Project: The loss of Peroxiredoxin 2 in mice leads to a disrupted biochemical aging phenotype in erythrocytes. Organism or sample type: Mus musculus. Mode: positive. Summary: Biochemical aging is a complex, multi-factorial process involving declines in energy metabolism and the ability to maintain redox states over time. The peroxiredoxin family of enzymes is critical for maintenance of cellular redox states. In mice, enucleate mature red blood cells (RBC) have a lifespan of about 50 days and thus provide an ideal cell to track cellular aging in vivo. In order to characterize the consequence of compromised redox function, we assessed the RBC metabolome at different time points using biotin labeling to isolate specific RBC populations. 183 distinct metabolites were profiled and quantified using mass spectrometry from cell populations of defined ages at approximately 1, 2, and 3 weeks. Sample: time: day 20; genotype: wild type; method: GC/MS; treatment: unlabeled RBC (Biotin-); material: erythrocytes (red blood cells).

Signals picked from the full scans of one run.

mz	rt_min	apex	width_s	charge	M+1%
320.1	11.38	6.9e4	1	-	-
189.4	11.40	6.4e4	2	-	-
204.2	11.40	2.6e5	2	-	-
217.2	11.40	9.5e4	1	-	-
205.2	11.41	8.2e4	2	-	-
191.3	11.42	8.3e4	2	-	-
146.8	11.42	1.9e5	2	-	-
299.0	11.44	6.6e4	1	-	-
132.0	11.46	6.3e4	1	-	-
146.3	11.46	6.3e4	4	-	-
206.7	11.47	2.0e5	3	-	-
72.7	11.49	1.7e5	3	-	-
131.0	11.50	7.5e4	1	-	-
318.7	11.54	9.6e4	2	-	-
55.1	11.54	9.4e4	1	-	-
291.2	11.54	7.3e4	2	-	-
69.1	11.54	7.1e4	3	-	-
318.2	11.54	2.1e5	2	-	-
304.8	11.54	2.0e5	1	-	-
204.2	11.54	1.9e5	1	-	-
306.2	11.54	1.4e5	1	-	-
265.1	11.54	1.1e5	1	1	19
319.3	11.54	9.9e4	1	-	-
190.8	11.54	9.0e4	2	-	-
307.2	11.54	7.9e4	1	-	-
215.5	11.54	7.2e4	1	-	-
145.4	11.54	6.8e4	2	-	-
129.1	11.55	7.8e4	2	-	-
192.9	11.55	6.8e4	1	-	-
72.5	11.55	2.2e5	2	-	-
441.3	11.56	1.0e5	1	-	-
77.2	11.56	6.4e4	4	-	-
456.3	11.57	7.7e4	1	-	-
131.0	11.57	7.4e4	6	-	-
307.2	11.57	7.2e4	1	-	-
145.9	11.57	7.0e4	2	-	-
74.1	11.57	2.9e5	1	-	-
221.1	11.57	2.8e5	1	1	24
72.3	11.57	2.5e5	2	-	-
148.2	11.57	2.1e5	1	-	-
